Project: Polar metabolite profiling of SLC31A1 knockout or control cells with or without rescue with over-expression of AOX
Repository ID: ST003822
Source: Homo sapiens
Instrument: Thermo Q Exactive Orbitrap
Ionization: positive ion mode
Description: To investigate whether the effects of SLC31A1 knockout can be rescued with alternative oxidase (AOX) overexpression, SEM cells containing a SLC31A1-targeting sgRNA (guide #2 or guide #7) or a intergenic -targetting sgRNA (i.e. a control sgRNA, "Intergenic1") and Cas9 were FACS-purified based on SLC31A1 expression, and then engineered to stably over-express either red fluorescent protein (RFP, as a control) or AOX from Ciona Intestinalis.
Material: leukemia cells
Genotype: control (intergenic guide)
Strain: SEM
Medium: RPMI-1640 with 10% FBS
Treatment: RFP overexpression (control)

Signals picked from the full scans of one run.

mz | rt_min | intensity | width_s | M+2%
226.180 | 2.08 | 2.4e6 | 43 | -
459.067 | 2.10 | 1.8e6 | 13 | 9
244.191 | 2.10 | 1.5e6 | 42 | -
212.165 | 2.20 | 4.3e5 | 15 | -
184.060 | 2.23 | 7.7e5 | 10 | -
774.629 | 2.23 | 6.7e5 | 57 | -
813.678 | 2.23 | 5.2e5 | 52 | 23
222.032 | 2.25 | 4.1e5 | 13 | -
445.051 | 2.25 | 4.0e5 | 10 | -
192.159 | 2.30 | 2.2e6 | 14 | -
239.149 | 2.30 | 1.4e6 | 14 | -
256.175 | 2.30 | 4.0e5 | 12 | -
239.066 | 2.33 | 5.2e5 | 9 | -
138.091 | 2.53 | 9.1e5 | 33 | -
151.096 | 2.60 | 1.5e6 | 33 | -
168.123 | 2.60 | 5.2e5 | 30 | -
431.035 | 2.60 | 4.7e5 | 35 | -
195.123 | 2.71 | 3.5e6 | 35 | -
144.982 | 2.71 | 1.2e6 | 29 | -
167.082 | 2.73 | 1.7e6 | 24 | -
417.020 | 2.73 | 9.6e5 | 29 | 8
114.091 | 2.73 | 4.7e5 | 36 | -
155.082 | 2.83 | 4.2e5 | 18 | -
123.055 | 2.86 | 1.1e6 | 14 | -
171.113 | 2.98 | 7.4e5 | 117 | -
482.904 | 2.98 | 5.0e5 | 27 | -
466.906 | 3.13 | 1.8e6 | 19 | 19
477.949 | 3.13 | 1.6e6 | 48 | -
878.871 | 3.13 | 1.5e6 | 15 | 31
450.932 | 3.21 | 4.6e6 | 21 | 12
289.091 | 3.21 | 3.5e6 | 13 | 2
127.039 | 3.21 | 3.0e6 | 13 | -
873.915 | 3.21 | 2.1e6 | 18 | 35
83.060 | 3.21 | 1.1e6 | 167 | -
185.092 | 3.23 | 6.3e6 | 19 | 1
170.081 | 3.28 | 1.6e6 | 16 | -
410.939 | 3.36 | 6.0e5 | 64 | 20
445.976 | 3.38 | 3.3e7 | 70 | -
448.975 | 3.38 | 6.7e5 | 68 | 5
232.154 | 3.43 | 1.4e6 | 19 | -
186.076 | 3.50 | 5.1e5 | 19 | -
447.972 | 3.53 | 4.2e6 | 68 | -
841.941 | 3.55 | 5.3e5 | 48 | -
180.087 | 3.78 | 3.5e6 | 36 | -
257.077 | 3.80 | 2.4e6 | 62 | 2
343.112 | 3.83 | 4.1e5 | 39 | -
74.060 | 3.88 | 7.3e5 | 15 | -
143.081 | 3.93 | 4.3e5 | 9 | -
136.062 | 4.05 | 2.0e6 | 16 | -
143.081 | 4.05 | 5.6e5 | 9 | -
114.066 | 4.07 | 4.0e5 | 6 | -
210.134 | 4.12 | 1.6e7 | 22 | 1
289.055 | 4.17 | 5.6e6 | 19 | 2
89.996 | 4.17 | 4.1e5 | 36 | -
114.066 | 4.22 | 9.7e5 | 15 | -
117.085 | 4.22 | 6.6e5 | 18 | -
222.097 | 4.30 | 4.6e5 | 6 | -
120.065 | 4.35 | 5.9e5 | 12 | -
89.996 | 4.42 | 5.2e5 | 12 | -
89.997 | 4.57 | 4.7e5 | 13 | -
83.060 | 4.62 | 8.8e5 | 9 | -
176.113 | 4.72 | 9.2e6 | 22 | -
166.086 | 4.72 | 6.5e6 | 22 | 1
129.105 | 4.72 | 5.0e6 | 22 | -
120.081 | 4.72 | 2.3e6 | 22 | -
175.110 | 4.72 | 7.1e5 | 22 | -
222.097 | 4.72 | 4.2e5 | 6 | -
128.101 | 4.72 | 4.0e5 | 22 | -
88.076 | 4.74 | 5.6e5 | 10 | -
89.996 | 4.77 | 5.1e5 | 6 | -
202.071 | 4.79 | 7.3e5 | 21 | -
130.159 | 4.84 | 4.6e5 | 22 | -
89.996 | 4.94 | 5.0e5 | 13 | -
173.092 | 4.99 | 4.0e5 | 28 | -
414.004 | 5.04 | 4.7e7 | 70 | 8
809.973 | 5.04 | 1.2e7 | 67 | 25
378.967 | 5.04 | 6.3e5 | 70 | -
89.997 | 5.04 | 6.2e5 | 16 | -
86.096 | 5.09 | 5.7e5 | 6 | -
220.118 | 5.11 | 2.7e6 | 87 | -
353.115 | 5.19 | 1.5e6 | 12 | 3
275.076 | 5.19 | 4.4e5 | 12 | -
129.105 | 5.21 | 1.3e6 | 25 | -
120.081 | 5.21 | 5.6e5 | 22 | -
192.087 | 5.23 | 5.2e5 | 40 | -
301.048 | 5.28 | 4.0e5 | 19 | -
132.102 | 5.31 | 1.3e7 | 13 | -
139.119 | 5.31 | 8.0e6 | 13 | -
204.123 | 5.51 | 2.2e6 | 25 | -
158.118 | 5.53 | 4.2e5 | 44 | -
263.076 | 5.56 | 2.0e6 | 36 | 2
245.065 | 5.56 | 1.0e6 | 34 | -
86.096 | 5.61 | 3.1e6 | 28 | -
119.090 | 5.61 | 1.1e6 | 24 | -
118.086 | 5.68 | 1.9e7 | 24 | -
132.102 | 5.68 | 1.5e7 | 22 | 1
86.096 | 5.70 | 3.9e6 | 18 | -
139.119 | 5.75 | 9.8e6 | 21 | -
92.110 | 5.75 | 1.6e6 | 25 | -
144.982 | 5.78 | 6.2e5 | 150 | -
